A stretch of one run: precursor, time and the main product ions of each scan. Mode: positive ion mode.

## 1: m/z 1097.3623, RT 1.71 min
202.051: 69; 203.139: 8; 220.060: 12
381.113: 72; 382.113: 9; 560.174: 100
561.178: 24; 562.173: 16; 739.235: 31
740.236: 10

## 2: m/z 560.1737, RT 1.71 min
119.972: 5; 122.094: 24; 198.073: 7
199.090: 5; 202.051: 100; 203.053: 6
203.140: 12; 204.048: 6; 220.061: 30
381.111: 30

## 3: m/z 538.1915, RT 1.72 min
83.085: 100; 84.088: 11; 180.067: 53
181.070: 5; 186.074: 4; 198.077: 8
341.122: 4; 359.130: 69; 360.134: 13
361.133: 12

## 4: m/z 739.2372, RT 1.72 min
122.094: 13; 132.100: 9; 197.096: 10
198.073: 9; 202.051: 92; 203.139: 21
220.062: 24; 381.112: 100; 382.122: 9
560.179: 10

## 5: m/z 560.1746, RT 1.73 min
122.094: 19; 197.095: 5; 198.073: 6
199.090: 6; 200.091: 5; 202.051: 100
203.055: 8; 203.138: 10; 220.061: 31
381.112: 44

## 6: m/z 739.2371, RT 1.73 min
122.094: 15; 197.095: 9; 202.050: 68
203.140: 15; 204.046: 5; 220.062: 11
381.112: 100; 382.115: 17; 383.112: 8
560.178: 11

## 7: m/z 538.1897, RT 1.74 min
83.085: 100; 84.089: 7; 180.069: 63
198.081: 17; 277.050: 9; 341.125: 5
359.131: 80; 359.226: 5; 360.137: 10
361.133: 11

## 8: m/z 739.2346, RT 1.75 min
122.093: 25; 197.095: 9; 198.072: 11
202.051: 76; 203.137: 12; 220.062: 34
381.112: 100; 382.113: 18; 383.110: 8
560.174: 17

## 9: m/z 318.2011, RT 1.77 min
86.096: 65; 143.117: 96; 148.062: 52
170.025: 56; 185.164: 79; 199.143: 100
213.157: 71; 272.047: 98; 295.063: 76
318.204: 74

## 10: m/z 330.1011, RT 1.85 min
179.018: 13; 214.120: 11; 215.143: 12
223.042: 100; 224.045: 33; 236.089: 10
312.084: 11; 313.183: 11; 328.145: 10
330.098: 16

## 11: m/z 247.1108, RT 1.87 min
104.054: 64; 109.013: 11; 116.072: 100
124.084: 11; 132.097: 11; 189.119: 16
199.103: 15; 200.132: 10; 230.080: 23
247.108: 95

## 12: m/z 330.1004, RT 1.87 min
167.067: 10; 179.015: 7; 191.067: 12
208.016: 13; 223.043: 100; 224.048: 10
311.121: 9; 312.089: 13; 328.145: 10
328.196: 7

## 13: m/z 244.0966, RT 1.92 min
108.044: 7; 116.069: 5; 123.045: 9
132.104: 5; 137.058: 5; 197.132: 6
215.175: 5; 225.117: 5; 229.116: 6
244.098: 100

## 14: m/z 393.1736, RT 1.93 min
196.061: 5; 229.132: 5; 232.119: 5
278.107: 5; 345.152: 7; 346.162: 6
356.166: 6; 376.148: 6; 391.206: 12
393.174: 100

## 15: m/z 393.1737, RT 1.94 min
167.081: 6; 169.064: 5; 197.088: 8
232.111: 6; 256.126: 5; 326.142: 5
358.135: 5; 391.162: 9; 391.186: 11
393.174: 100

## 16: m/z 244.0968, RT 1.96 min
84.081: 8; 116.073: 12; 119.087: 8
121.066: 10; 123.041: 24; 197.165: 9
209.085: 8; 226.099: 12; 227.062: 8
244.096: 100

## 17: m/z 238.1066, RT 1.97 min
114.058: 16; 122.057: 13; 142.048: 33
148.111: 8; 150.056: 11; 164.072: 7
192.063: 10; 192.103: 100; 220.096: 36
238.110: 63

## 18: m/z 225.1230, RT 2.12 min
136.075: 27; 158.094: 8; 161.107: 67
162.109: 9; 165.054: 16; 178.086: 19
182.081: 9; 207.112: 100; 208.114: 13
225.125: 85

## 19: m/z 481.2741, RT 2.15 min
86.095: 6; 116.069: 28; 229.155: 100
230.163: 7; 231.171: 8; 285.056: 6
308.097: 8; 390.184: 6; 467.157: 6
479.219: 10

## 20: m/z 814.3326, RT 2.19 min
128.073: 6; 169.096: 7; 188.085: 5
221.100: 5; 359.175: 5; 462.191: 6
625.267: 9; 626.270: 5; 693.260: 13
814.334: 100

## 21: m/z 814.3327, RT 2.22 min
169.097: 17; 203.088: 8; 204.085: 6
274.169: 6; 291.185: 8; 301.172: 7
625.273: 12; 694.257: 6; 782.302: 7
814.332: 100

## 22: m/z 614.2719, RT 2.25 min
169.024: 6; 169.991: 5; 231.171: 6
281.055: 7; 315.063: 6; 322.133: 5
326.029: 5; 414.152: 11; 612.281: 8
614.274: 100

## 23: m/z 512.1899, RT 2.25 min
193.062: 48; 261.057: 31; 282.158: 18
382.130: 100; 383.134: 34; 494.185: 36
509.178: 24; 510.181: 25; 510.218: 22
512.194: 32

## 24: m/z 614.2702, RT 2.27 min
137.056: 16; 166.085: 12; 293.120: 12
326.034: 12; 339.159: 12; 372.151: 13
471.171: 12; 612.231: 14; 612.281: 11
614.271: 100

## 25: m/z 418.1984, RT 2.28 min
137.022: 22; 194.081: 43; 195.087: 22
201.120: 9; 213.157: 10; 233.118: 15
282.182: 10; 416.159: 9; 416.199: 17
418.200: 100

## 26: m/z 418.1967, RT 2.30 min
79.053: 7; 137.025: 14; 138.027: 7
194.080: 56; 228.100: 6; 282.179: 12
290.159: 6; 327.203: 8; 401.180: 7
418.197: 100

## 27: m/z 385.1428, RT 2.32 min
181.084: 50; 194.040: 36; 196.056: 12
225.061: 23; 227.067: 10; 237.057: 100
238.065: 13; 314.103: 25; 326.108: 78
385.142: 86

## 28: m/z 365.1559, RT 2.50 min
116.071: 4; 157.132: 9; 158.116: 5
182.084: 6; 185.127: 7; 223.156: 8
305.162: 12; 347.172: 4; 363.162: 100
365.158: 64

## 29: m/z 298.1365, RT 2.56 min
134.096: 6; 162.029: 4; 163.061: 4
178.085: 10; 206.080: 100; 207.083: 12
298.137: 33

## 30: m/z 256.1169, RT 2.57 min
125.044: 18; 154.050: 100; 155.051: 19
175.073: 13; 182.044: 56; 238.103: 39
239.084: 13; 239.117: 13; 239.151: 17
256.114: 15

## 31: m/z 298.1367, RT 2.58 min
120.080: 5; 134.095: 8; 163.059: 5
178.085: 9; 206.079: 100; 207.084: 11
298.138: 32

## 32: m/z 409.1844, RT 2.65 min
349.183: 10; 407.188: 100; 409.186: 11

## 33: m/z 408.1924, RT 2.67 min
86.095: 3; 120.080: 4; 261.156: 4
349.183: 63; 350.185: 8; 351.190: 4
408.192: 100

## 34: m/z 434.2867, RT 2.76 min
89.059: 32; 133.085: 34; 177.111: 19
221.138: 7; 415.253: 100; 416.256: 20
417.260: 5; 432.280: 29

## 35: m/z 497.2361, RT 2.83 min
437.234: 10; 495.241: 100; 497.236: 37

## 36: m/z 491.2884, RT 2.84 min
87.043: 11; 89.059: 30; 103.038: 42
133.087: 43; 177.111: 18; 191.090: 9
437.236: 33; 473.258: 100; 474.263: 22
491.291: 21

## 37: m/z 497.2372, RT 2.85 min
437.236: 11; 495.241: 100; 497.240: 9

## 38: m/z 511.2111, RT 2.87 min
451.215: 14; 491.253: 4; 509.220: 100
511.214: 20

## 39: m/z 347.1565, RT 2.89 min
86.095: 12; 134.069: 6; 187.143: 32
204.065: 14; 215.141: 20; 233.150: 7
285.120: 8; 345.143: 18; 345.199: 6
347.157: 100

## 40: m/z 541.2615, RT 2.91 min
182.080: 7; 229.158: 3; 281.095: 2
359.210: 3; 481.262: 7; 482.257: 3
538.227: 3; 539.177: 5; 539.268: 35
541.262: 100

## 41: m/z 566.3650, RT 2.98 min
89.059: 29; 133.085: 32; 177.112: 12
221.139: 5; 547.332: 71; 548.338: 17
564.359: 100; 566.365: 8

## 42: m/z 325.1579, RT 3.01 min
126.092: 35; 164.069: 6; 198.111: 7
200.093: 6; 263.162: 93; 264.167: 8
307.151: 39; 308.151: 14; 323.187: 13
325.160: 100

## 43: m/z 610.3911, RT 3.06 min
89.059: 25; 133.085: 28; 177.112: 10
591.358: 47; 592.363: 12; 608.385: 100
610.391: 6

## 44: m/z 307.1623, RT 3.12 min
124.075: 8; 126.090: 29; 136.075: 23
138.090: 43; 164.070: 100; 182.081: 30
261.103: 9; 289.141: 8; 291.170: 29
307.162: 13

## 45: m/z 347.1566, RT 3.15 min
120.082: 3; 148.076: 3; 155.069: 5
204.061: 12; 283.168: 3; 295.098: 12
296.097: 4; 313.105: 4; 345.193: 5
347.159: 100

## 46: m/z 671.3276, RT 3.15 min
182.081: 4; 204.064: 4; 325.176: 4
347.158: 100; 348.161: 20

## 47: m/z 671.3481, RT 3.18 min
345.154: 3; 347.159: 20; 348.163: 4
613.341: 15; 614.356: 6; 668.381: 3
668.416: 3; 669.217: 3; 669.373: 3
671.346: 100

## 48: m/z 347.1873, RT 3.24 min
89.059: 12; 133.088: 13; 137.059: 15
147.044: 85; 161.059: 17; 180.104: 10
199.127: 10; 255.134: 8; 329.173: 8
347.183: 100

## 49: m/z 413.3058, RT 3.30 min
133.094: 18; 165.053: 23; 212.152: 23
219.120: 31; 249.124: 22; 287.201: 25
339.238: 22; 395.297: 31; 411.247: 29
413.308: 100

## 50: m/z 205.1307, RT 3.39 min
112.076: 10; 164.011: 6; 165.054: 5
169.172: 7; 172.091: 6; 178.124: 14
185.037: 5; 186.069: 4; 189.050: 6
205.129: 100

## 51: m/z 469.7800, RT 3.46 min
89.059: 61; 133.088: 100; 177.111: 41
188.104: 35; 221.136: 52; 232.128: 36
371.255: 32; 461.260: 53; 467.190: 28
468.236: 30

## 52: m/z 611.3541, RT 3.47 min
89.058: 48; 133.085: 68; 177.108: 39
343.177: 38; 344.175: 59; 345.180: 100
484.244: 39; 486.255: 45; 608.339: 62
609.321: 79

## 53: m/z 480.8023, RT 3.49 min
89.059: 96; 133.087: 100; 166.088: 26
177.112: 62; 221.138: 52; 243.151: 20
478.211: 19; 478.261: 28; 478.315: 30
479.245: 30

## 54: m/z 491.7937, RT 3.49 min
89.059: 84; 133.084: 82; 166.084: 51
167.107: 49; 177.113: 100; 243.149: 45
254.140: 82; 263.137: 45; 483.279: 48
483.779: 49

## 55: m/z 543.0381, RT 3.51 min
266.012: 19; 276.005: 26; 293.986: 39
313.997: 19; 355.969: 100; 356.974: 36
357.969: 38; 358.976: 18; 541.197: 21
543.036: 39

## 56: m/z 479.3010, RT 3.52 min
113.097: 52; 133.087: 61; 177.110: 48
303.191: 24; 432.315: 28; 443.279: 69
444.285: 32; 461.286: 100; 462.292: 57
477.228: 44

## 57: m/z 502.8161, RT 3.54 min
89.059: 100; 133.087: 95; 166.089: 39
177.110: 72; 188.102: 19; 210.117: 25
221.141: 41; 361.138: 20; 377.138: 19
501.280: 73

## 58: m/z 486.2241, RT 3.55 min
116.071: 17; 138.090: 21; 168.063: 31
345.144: 30; 346.146: 14; 349.139: 100
350.143: 18; 484.217: 14; 484.302: 63
486.223: 19

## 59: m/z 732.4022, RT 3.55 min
127.099: 4; 146.059: 4; 255.063: 6
397.180: 4; 499.313: 5; 626.376: 5
729.378: 4; 729.427: 4; 730.434: 8
732.403: 100

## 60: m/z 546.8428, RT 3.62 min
89.059: 68; 133.085: 100; 177.111: 35
178.100: 16; 221.139: 19; 232.133: 20
254.145: 17; 385.182: 18; 544.266: 19
545.300: 28

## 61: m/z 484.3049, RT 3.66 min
129.071: 4; 156.075: 8; 194.121: 7
206.119: 7; 220.136: 6; 223.149: 4
466.293: 6; 481.251: 4; 482.237: 4
484.304: 100

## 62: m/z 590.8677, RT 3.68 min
87.039: 17; 89.059: 85; 133.084: 100
159.088: 19; 166.090: 18; 177.110: 38
188.108: 22; 421.220: 16; 589.252: 17
589.288: 20

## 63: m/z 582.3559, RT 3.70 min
89.061: 38; 102.067: 24; 133.085: 88
155.096: 34; 177.110: 52; 193.047: 31
199.124: 36; 579.350: 100; 580.351: 39
582.362: 54

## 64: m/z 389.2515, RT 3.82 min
83.085: 3; 211.145: 4; 231.141: 3
273.123: 3; 353.244: 3; 354.260: 3
373.276: 3; 387.191: 3; 387.237: 5
389.251: 100

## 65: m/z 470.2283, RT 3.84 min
89.057: 5; 156.077: 5; 345.144: 100
346.147: 16; 347.156: 6; 468.304: 27
470.230: 32

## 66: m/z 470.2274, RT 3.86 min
156.075: 7; 285.122: 5; 317.150: 6
345.145: 100; 346.145: 10; 468.307: 24
470.226: 35

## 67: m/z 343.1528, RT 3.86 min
147.045: 8; 147.079: 7; 160.111: 7
161.056: 10; 281.119: 13; 325.151: 8
327.225: 7; 333.714: 7; 341.216: 9
343.154: 100

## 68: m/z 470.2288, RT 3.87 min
157.064: 5; 266.108: 5; 267.111: 5
345.145: 100; 346.148: 15; 468.308: 29
470.230: 41

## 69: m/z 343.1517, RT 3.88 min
137.061: 7; 150.129: 8; 184.101: 8
187.144: 11; 197.132: 8; 253.118: 7
325.148: 11; 325.296: 7; 327.233: 9
343.153: 100

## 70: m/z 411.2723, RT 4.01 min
81.075: 4; 212.090: 5; 351.255: 6
372.280: 5; 373.248: 4; 377.231: 4
394.228: 4; 409.218: 13; 409.255: 11
411.271: 100

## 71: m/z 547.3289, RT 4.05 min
225.137: 36; 297.160: 54; 298.169: 71
299.174: 35; 420.231: 22; 422.251: 27
423.242: 17; 545.312: 47; 545.346: 51
547.331: 100

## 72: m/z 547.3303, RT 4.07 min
198.111: 8; 213.134: 10; 272.154: 17
297.162: 27; 298.166: 40; 422.243: 29
531.295: 10; 545.211: 8; 545.312: 36
547.328: 100

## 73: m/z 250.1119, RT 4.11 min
95.089: 8; 130.067: 9; 134.044: 17
147.082: 11; 165.021: 13; 182.049: 100
183.053: 8; 194.046: 9; 197.099: 9
250.108: 53

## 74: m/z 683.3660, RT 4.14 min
194.117: 45; 204.102: 25; 266.102: 89
293.186: 35; 303.169: 61; 319.202: 28
329.186: 26; 391.186: 100; 392.188: 23
683.366: 37

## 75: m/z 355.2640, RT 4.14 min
93.068: 63; 99.042: 70; 133.101: 77
135.081: 59; 201.160: 73; 207.133: 61
213.166: 55; 245.160: 59; 247.168: 63
353.245: 100

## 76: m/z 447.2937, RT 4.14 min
128.069: 6; 145.105: 4; 411.248: 4
428.314: 31; 429.322: 10; 430.329: 16
431.332: 6; 445.264: 5; 445.288: 4
447.292: 100

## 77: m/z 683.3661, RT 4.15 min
194.117: 29; 266.102: 85; 267.105: 18
293.185: 25; 303.170: 56; 319.201: 25
329.185: 31; 391.186: 100; 392.193: 20
683.367: 27

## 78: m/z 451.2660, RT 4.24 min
145.100: 5; 349.240: 9; 350.242: 5
355.261: 5; 391.242: 5; 397.311: 5
430.332: 4; 431.320: 6; 449.274: 8
451.267: 100

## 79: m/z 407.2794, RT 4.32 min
159.116: 20; 335.239: 19; 351.227: 19
353.248: 86; 354.249: 36; 371.257: 100
389.269: 68; 390.270: 20; 405.264: 30
407.274: 60

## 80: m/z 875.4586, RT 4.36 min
185.096: 6; 245.121: 10; 341.204: 7
359.221: 14; 397.200: 8; 421.199: 8
439.212: 10; 517.244: 100; 518.245: 32
519.241: 7

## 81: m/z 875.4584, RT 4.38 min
201.128: 6; 245.120: 12; 317.246: 6
341.212: 7; 359.220: 13; 361.235: 6
439.211: 7; 517.244: 100; 518.247: 33
519.255: 7

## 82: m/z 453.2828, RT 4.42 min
119.084: 3; 121.102: 2; 217.123: 2
393.265: 2; 397.305: 3; 406.311: 3
415.316: 3; 451.245: 4; 451.267: 4
453.283: 100

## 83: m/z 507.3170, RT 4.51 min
133.099: 7; 191.142: 9; 205.156: 16
371.207: 8; 455.312: 7; 469.331: 9
487.294: 7; 487.337: 8; 491.302: 7
505.333: 100

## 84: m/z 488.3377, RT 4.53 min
161.133: 40; 187.148: 26; 271.209: 20
410.310: 23; 428.312: 38; 430.328: 34
468.310: 21; 469.331: 37; 470.325: 26
488.342: 100

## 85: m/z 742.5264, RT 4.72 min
281.226: 10; 299.237: 23; 317.248: 5
327.232: 10; 345.242: 37; 346.245: 8
363.252: 100; 364.257: 26; 380.279: 9
385.234: 17

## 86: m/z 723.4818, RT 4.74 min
281.224: 20; 297.220: 17; 299.236: 40
315.230: 14; 327.232: 22; 343.226: 27
345.242: 69; 361.237: 38; 363.253: 100
364.256: 23

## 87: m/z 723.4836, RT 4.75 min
269.189: 24; 297.220: 19; 299.236: 25
327.231: 17; 343.226: 53; 345.243: 57
361.238: 73; 362.241: 17; 363.253: 100
364.256: 25

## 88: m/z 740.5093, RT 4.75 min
281.226: 10; 299.236: 21; 327.232: 12
343.225: 15; 345.242: 48; 346.244: 10
361.238: 32; 363.252: 100; 364.255: 21
383.218: 10

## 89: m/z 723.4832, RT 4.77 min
269.190: 38; 297.221: 26; 299.237: 25
325.213: 16; 343.227: 73; 344.231: 19
345.243: 46; 361.236: 100; 362.241: 24
363.253: 81

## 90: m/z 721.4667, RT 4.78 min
269.189: 45; 297.218: 27; 325.215: 31
343.227: 86; 344.229: 28; 345.242: 47
361.238: 100; 362.239: 27; 363.252: 54
721.468: 19

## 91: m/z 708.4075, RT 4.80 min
118.064: 6; 146.060: 9; 240.230: 6
273.127: 5; 311.180: 6; 561.278: 5
704.408: 5; 705.396: 25; 706.401: 9
708.409: 100

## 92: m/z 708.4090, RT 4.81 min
146.060: 11; 176.152: 4; 285.133: 4
303.151: 4; 331.121: 4; 347.238: 4
704.398: 6; 705.408: 27; 706.410: 6
708.407: 100

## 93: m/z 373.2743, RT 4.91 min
119.085: 11; 145.103: 9; 147.117: 12
159.117: 11; 247.166: 9; 353.246: 13
355.262: 100; 356.270: 24; 357.279: 30
373.270: 57

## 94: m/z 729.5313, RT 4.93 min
255.210: 38; 256.215: 9; 311.239: 16
329.247: 100; 330.252: 24; 345.243: 9
347.258: 67; 348.260: 22; 365.271: 21
729.533: 21

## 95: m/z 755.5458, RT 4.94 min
255.209: 16; 327.269: 20; 329.246: 43
347.258: 29; 355.262: 45; 373.274: 50
387.249: 17; 389.268: 43; 391.283: 100
392.286: 27

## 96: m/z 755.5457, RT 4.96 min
255.211: 16; 327.268: 16; 329.247: 46
347.258: 29; 355.264: 34; 373.274: 48
389.268: 55; 390.271: 23; 391.284: 100
392.288: 23

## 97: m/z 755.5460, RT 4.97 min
255.210: 28; 327.268: 21; 329.247: 53
347.258: 39; 355.264: 29; 373.274: 50
389.267: 100; 390.272: 32; 391.284: 93
392.287: 23

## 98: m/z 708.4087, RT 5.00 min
146.060: 8; 245.130: 4; 290.149: 4
310.175: 9; 329.245: 7; 438.219: 4
466.207: 5; 705.407: 19; 706.411: 29
708.411: 100

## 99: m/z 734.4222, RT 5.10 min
89.058: 6; 214.107: 8; 269.192: 11
297.223: 8; 325.221: 10; 343.226: 69
344.234: 11; 466.213: 8; 732.411: 100
734.423: 74

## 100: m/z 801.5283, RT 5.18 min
309.259: 6; 355.262: 6; 373.274: 11
391.285: 20; 408.309: 10; 411.251: 100
412.254: 30; 413.266: 75; 414.270: 19
801.521: 9

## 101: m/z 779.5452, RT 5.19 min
309.257: 18; 325.252: 38; 353.246: 16
355.262: 26; 371.257: 92; 372.261: 27
373.272: 32; 389.268: 100; 390.273: 26
391.284: 57

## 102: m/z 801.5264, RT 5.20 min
411.251: 100; 412.254: 27; 413.266: 23
414.269: 5; 799.511: 5

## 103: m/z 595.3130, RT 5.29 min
146.061: 81; 203.082: 72; 212.165: 37
236.108: 36; 282.111: 36; 308.227: 25
331.234: 22; 384.155: 62; 385.159: 22
595.312: 100

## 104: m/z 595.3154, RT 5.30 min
118.066: 26; 146.060: 97; 203.082: 94
212.163: 35; 236.104: 24; 265.081: 24
282.117: 21; 384.157: 78; 593.379: 27
595.312: 100

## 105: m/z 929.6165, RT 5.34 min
191.179: 41; 203.179: 24; 249.187: 19
357.281: 9; 373.278: 10; 439.357: 100
440.359: 29; 457.364: 10; 491.325: 13
849.664: 11

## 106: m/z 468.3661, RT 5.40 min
98.984: 12; 173.096: 19; 299.259: 38
304.303: 46; 308.257: 82; 309.263: 24
350.306: 100; 351.312: 31; 452.316: 13
466.335: 25

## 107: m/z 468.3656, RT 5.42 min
81.071: 12; 174.111: 9; 304.300: 17
308.258: 45; 309.263: 11; 310.267: 12
350.306: 100; 351.308: 22; 450.363: 10
468.370: 35

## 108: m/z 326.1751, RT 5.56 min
98.060: 10; 131.045: 25; 149.129: 4
150.137: 5; 157.109: 5; 161.063: 7
165.115: 30; 267.232: 5; 316.186: 7
326.177: 100

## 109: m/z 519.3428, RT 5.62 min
141.066: 35; 142.067: 4; 184.073: 30
263.236: 3; 417.316: 5; 459.326: 5
503.328: 3; 517.352: 5; 517.390: 4
519.344: 100

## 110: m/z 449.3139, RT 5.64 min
137.045: 100; 138.046: 7; 139.051: 8
141.067: 7; 153.051: 8; 195.062: 11
295.259: 7; 350.301: 16; 447.296: 32
449.314: 98

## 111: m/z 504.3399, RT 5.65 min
121.100: 6; 189.164: 5; 384.288: 10
421.312: 9; 449.311: 7; 467.314: 86
468.319: 22; 485.325: 100; 486.328: 33
487.334: 10

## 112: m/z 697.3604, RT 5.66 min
120.081: 62; 146.059: 23; 196.175: 24
224.166: 22; 282.110: 20; 293.127: 48
417.179: 22; 474.204: 79; 695.465: 24
697.365: 100

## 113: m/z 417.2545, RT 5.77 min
121.101: 92; 133.066: 96; 135.079: 56
175.112: 74; 189.126: 61; 297.211: 100
312.251: 80; 357.231: 55; 399.281: 98
415.318: 90

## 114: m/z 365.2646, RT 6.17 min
89.060: 6; 109.102: 5; 128.061: 5
225.061: 6; 248.137: 5; 264.265: 8
293.168: 7; 307.192: 6; 363.247: 9
365.266: 100

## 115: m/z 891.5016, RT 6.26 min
198.076: 6; 200.054: 4; 202.071: 4
203.180: 11; 428.243: 31; 429.248: 7
446.254: 100; 447.257: 27; 448.261: 5

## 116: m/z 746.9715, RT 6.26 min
89.059: 32; 133.085: 42; 177.112: 18
247.206: 21; 407.201: 11; 735.981: 10
736.484: 11; 744.500: 62; 744.992: 46
746.970: 100

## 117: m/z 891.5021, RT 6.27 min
202.071: 4; 203.180: 14; 358.167: 4
428.242: 30; 429.248: 7; 446.253: 100
447.257: 29; 448.258: 5

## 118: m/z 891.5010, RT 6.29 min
203.180: 7; 428.243: 24; 446.254: 100
447.256: 29; 448.261: 5

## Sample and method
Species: Homo sapiens
Mass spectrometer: maXis impact HD
Preparation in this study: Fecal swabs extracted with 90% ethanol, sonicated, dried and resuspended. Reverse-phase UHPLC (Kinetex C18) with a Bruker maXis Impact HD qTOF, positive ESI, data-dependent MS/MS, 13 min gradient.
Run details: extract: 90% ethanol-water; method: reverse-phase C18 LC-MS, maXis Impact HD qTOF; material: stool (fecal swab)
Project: American Gut Phase 1 - Metabolomics
Repository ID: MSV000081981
